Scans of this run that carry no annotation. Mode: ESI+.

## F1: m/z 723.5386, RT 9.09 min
#m/z,INTENSITY
115.071,171
117.087,642
133.083,159
175.128,999
177.106,117
184.071,179
233.171,920
262.191,118
291.215,386
349.257,155
365.133,137
425.315,145
505.328,125
721.373,975

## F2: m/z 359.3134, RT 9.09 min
#m/z,INTENSITY
81.060,25
91.049,24
95.082,27
105.028,999
106.033,183
131.089,28
145.065,37
163.072,572
164.073,45
284.196,20
287.232,23

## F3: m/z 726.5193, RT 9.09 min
#m/z,INTENSITY
117.087,829
157.117,289
175.132,788
176.131,210
233.172,999
291.218,218
331.206,236
389.250,336
553.435,231
723.383,469
723.474,246
724.406,213
724.480,244
726.518,245

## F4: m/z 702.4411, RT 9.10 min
#m/z,INTENSITY
233.080,122
277.064,113
305.063,199
321.059,371
323.072,194
349.052,479
351.070,999
352.072,203
367.061,436
369.078,512
370.082,131
425.139,365
699.458,176
702.440,166

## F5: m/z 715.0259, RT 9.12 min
#m/z,INTENSITY
115.074,257
117.087,389
175.131,999
233.171,507
291.212,229
439.123,327
523.245,230
569.260,261
701.489,232
711.537,460
712.421,225
712.536,478
713.401,205
713.472,244

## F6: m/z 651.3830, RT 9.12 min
#m/z,INTENSITY
207.002,240
232.981,89
250.993,122
263.063,70
278.986,999
279.989,88
296.996,256
335.049,164
336.049,51
337.101,415
338.101,92
353.061,103
409.122,149
649.353,50

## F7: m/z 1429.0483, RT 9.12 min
#m/z,INTENSITY
115.057,82
117.089,235
175.130,321
176.134,74
233.169,199
291.214,272
349.201,75
349.258,101
489.736,75
697.512,75
763.019,75
797.885,82
953.089,97
1429.047,999

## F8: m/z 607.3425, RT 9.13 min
#m/z,INTENSITY
125.019,184
153.014,179
154.018,116
209.079,334
309.125,105
327.221,95
355.135,109
441.131,87
497.198,263
551.276,161
552.287,136
553.264,482
605.434,89
607.342,999

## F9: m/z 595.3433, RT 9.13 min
#m/z,INTENSITY
211.021,11
257.025,36
258.030,18
259.030,21
465.204,54
466.207,11
483.214,15
493.276,8
521.268,12
539.280,148
540.283,35
541.281,9
593.326,9
595.343,999

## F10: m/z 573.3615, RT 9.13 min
#m/z,INTENSITY
165.016,99
167.028,95
171.025,213
183.025,180
193.012,33
211.020,214
229.033,30
239.016,155
240.019,47
243.013,66
257.026,999
258.033,113
337.104,36
571.401,38

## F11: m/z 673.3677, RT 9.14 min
#m/z,INTENSITY
279.120,20
293.025,31
306.133,22
395.101,21
407.202,433
408.208,102
487.167,45
543.237,70
599.300,27
617.305,127
618.310,39
619.319,23
671.442,34
673.365,999

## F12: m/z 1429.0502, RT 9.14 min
#m/z,INTENSITY
117.090,342
173.116,68
175.131,312
233.173,407
273.129,69
273.207,78
291.212,176
309.222,91
329.227,88
349.260,166
465.341,83
755.545,86
1051.516,72
1429.052,999

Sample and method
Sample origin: Homo sapiens
MS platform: maXis
Study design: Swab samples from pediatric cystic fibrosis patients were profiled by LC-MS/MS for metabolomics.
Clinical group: pediatric cystic fibrosis
Method: maXis LC-MS/MS
Title: Pediatric CF samples
Keywords: Cystic fibrosis, pediatric
